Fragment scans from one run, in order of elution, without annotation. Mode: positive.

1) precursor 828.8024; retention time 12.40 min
226.9484 ... 100 / 352.8855 ... 84 / 420.8785 ... 69 / 421.9112 ... 53 / 422.8771 ... 51 / 472.8978 ... 44 / 490.8920 ... 44 / 825.9403 ... 43 / 336.9236 ... 41 / 430.9184 ... 40 / 690.5483 ... 40 / 373.2303 ... 39 / 362.9128 ... 37 / 665.9201 ... 37 / 463.2202 ... 36 / 238.9837 ... 36 / 158.9600 ... 35 / 134.0919 ... 34

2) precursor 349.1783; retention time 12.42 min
349.1787 ... 100 / 164.9338 ... 37 / 347.1542 ... 34 / 235.1290 ... 31 / 260.1503 ... 31 / 160.9606 ... 26 / 215.9454 ... 12 / 311.2921 ... 12 / 347.2358 ... 11

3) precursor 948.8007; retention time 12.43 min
226.9488 ... 100 / 200.9456 ... 82 / 472.8899 ... 64 / 608.8716 ... 60 / 540.8777 ... 56 / 158.9619 ... 55 / 677.8518 ... 44 / 271.9874 ... 36 / 469.9521 ... 34 / 731.8404 ... 34 / 474.9378 ... 33 / 542.9059 ... 31 / 336.9205 ... 30 / 352.8918 ... 30 / 854.7980 ... 28 / 430.9222 ... 27 / 270.9717 ... 26 / 404.9147 ... 26

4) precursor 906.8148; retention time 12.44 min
430.9074 ... 100 / 362.9196 ... 95 / 226.9468 ... 72 / 566.8801 ... 34 / 498.8894 ... 26 / 158.9627 ... 20 / 500.8971 ... 19 / 431.9047 ... 18 / 634.8848 ... 18 / 311.0117 ... 17 / 406.9756 ... 17 / 636.8531 ... 17 / 362.9823 ... 16 / 567.8649 ... 15 / 702.8612 ... 15 / 265.9603 ... 14 / 469.9262 ... 14 / 527.8805 ... 14

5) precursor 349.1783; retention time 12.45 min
349.1748 ... 100 / 232.0539 ... 47 / 255.2083 ... 45 / 211.1151 ... 39 / 255.9846 ... 36 / 261.0724 ... 35 / 291.1511 ... 35 / 224.0866 ... 34 / 164.1399 ... 31 / 125.9752 ... 29 / 230.0513 ... 28 / 265.1301 ... 27 / 242.0485 ... 25 / 214.0428 ... 22 / 175.8247 ... 4

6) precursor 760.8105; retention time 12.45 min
226.9476 ... 100 / 352.8909 ... 34 / 420.8823 ... 28 / 423.1810 ... 28 / 404.9079 ... 26 / 216.9196 ... 22 / 362.9175 ... 22 / 294.9373 ... 22 / 336.9261 ... 21 / 422.9272 ... 17 / 489.8840 ... 16 / 349.9222 ... 15 / 383.1378 ... 15 / 520.0905 ... 15 / 694.5496 ... 15 / 200.9464 ... 14 / 307.9444 ... 14 / 354.8814 ... 14

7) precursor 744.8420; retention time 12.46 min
472.8958 ... 100 / 336.9237 ... 64 / 406.9459 ... 60 / 226.9507 ... 59 / 404.9095 ... 56 / 474.9354 ... 40 / 540.8771 ... 35 / 270.9720 ... 32 / 608.8692 ... 30 / 498.8920 ... 29 / 338.9540 ... 29 / 158.9591 ... 28 / 469.9152 ... 24 / 583.9019 ... 23 / 650.8765 ... 23 / 651.8568 ... 23 / 609.8494 ... 22 / 202.9884 ... 21

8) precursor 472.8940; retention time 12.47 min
134.9998 ... 100 / 471.3706 ... 52 / 158.9610 ... 35 / 308.8881 ... 34 / 202.9929 ... 33 / 132.9857 ... 32 / 236.1769 ... 32 / 136.0019 ... 30 / 268.9872 ... 30 / 129.9849 ... 29 / 268.1197 ... 29 / 226.9587 ... 27 / 270.9689 ... 27 / 222.9054 ... 26 / 277.1694 ... 26 / 363.1681 ... 26 / 387.2978 ... 26 / 200.9774 ... 23

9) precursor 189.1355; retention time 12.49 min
134.0930 ... 100 / 149.1170 ... 62 / 148.1086 ... 19 / 91.0514 ... 18 / 132.0784 ... 18 / 145.0845 ... 17 / 160.1058 ... 17 / 189.1328 ... 16 / 150.1254 ... 15 / 132.9559 ... 15 / 108.0802 ... 14 / 172.1000 ... 14 / 159.0750 ... 13 / 187.0909 ... 13 / 106.9020 ... 13 / 135.1009 ... 13 / 174.1148 ... 11 / 151.1564 ... 10

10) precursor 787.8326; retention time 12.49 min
226.9501 ... 100 / 294.9318 ... 49 / 134.9985 ... 41 / 310.9225 ... 38 / 362.9172 ... 38 / 158.9610 ... 35 / 430.9193 ... 34 / 379.9024 ... 32 / 330.2380 ... 32 / 362.9633 ... 32 / 309.9768 ... 27 / 200.9476 ... 25 / 90.9735 ... 25 / 325.0471 ... 25 / 378.9207 ... 25 / 122.0943 ... 24 / 315.0005 ... 24 / 312.9059 ... 24

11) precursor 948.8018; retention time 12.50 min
226.9493 ... 100 / 472.8945 ... 87 / 430.9068 ... 50 / 608.8654 ... 41 / 336.9134 ... 40 / 158.9586 ... 37 / 804.7904 ... 34 / 515.8827 ... 31 / 945.8889 ... 31 / 474.9449 ... 29 / 787.8304 ... 28 / 200.9439 ... 26 / 401.9406 ... 26 / 470.9276 ... 26 / 135.0016 ... 26 / 498.8955 ... 25 / 354.0929 ... 25 / 465.2012 ... 24

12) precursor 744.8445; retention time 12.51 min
200.9486 ... 100 / 265.9579 ... 99 / 270.9738 ... 94 / 336.9191 ... 93 / 404.9106 ... 77 / 226.9462 ... 73 / 362.9254 ... 52 / 474.9432 ... 38 / 469.9037 ... 27 / 184.0761 ... 27 / 336.0024 ... 25 / 227.9552 ... 24 / 333.9559 ... 24 / 216.9157 ... 23 / 338.9272 ... 23 / 389.2860 ... 23 / 340.9012 ... 22 / 320.8520 ... 21

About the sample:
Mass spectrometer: maXis
Sample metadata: run type: blank
Data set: CF sinusitis samples
MassIVE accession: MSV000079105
